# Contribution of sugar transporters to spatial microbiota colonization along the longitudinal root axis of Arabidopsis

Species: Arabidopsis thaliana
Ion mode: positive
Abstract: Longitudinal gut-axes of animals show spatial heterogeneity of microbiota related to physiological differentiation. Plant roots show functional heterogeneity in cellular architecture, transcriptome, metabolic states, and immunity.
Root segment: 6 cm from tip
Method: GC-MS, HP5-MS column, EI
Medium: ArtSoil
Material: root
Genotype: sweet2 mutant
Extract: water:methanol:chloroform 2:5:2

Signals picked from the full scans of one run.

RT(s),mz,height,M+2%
308,163.0,3.0e4,12
309,176.1,3.0e4,21
309,151.0,1.7e5,8
309,258.0,3.8e4,9
309,204.1,3.6e4,9
309,192.1,1.3e4,9
310,171.1,3.3e5,8
310,186.1,2.1e4,9
310,155.0,1.3e4,-
316,191.1,1.6e4,14
320,159.1,1.4e4,6
320,184.0,1.7e5,4
320,214.0,7.7e4,5
320,229.1,3.0e4,-
320,103.0,2.7e4,-
320,143.0,2.1e4,-
320,140.0,1.4e4,-
322,73.1,3.6e5,-
322,200.1,3.0e5,4
322,108.0,4.0e4,-
322,89.0,3.7e4,-
322,199.0,3.0e4,-
322,88.1,2.8e4,-
322,80.0,2.2e4,-
322,81.0,1.7e4,-
322,157.0,1.3e4,-
322,119.1,1.2e4,-
324,191.1,4.4e4,9
324,103.0,3.1e4,-
324,133.0,1.3e4,-
325,281.0,8.2e4,19
325,221.1,1.2e5,12
325,263.1,2.9e4,-
327,126.0,3.0e4,-
327,216.0,2.5e4,5
327,93.0,1.3e4,-
329,132.0,1.5e4,-
331,71.1,5.8e4,-
331,85.1,4.5e4,-
331,70.1,2.2e4,-
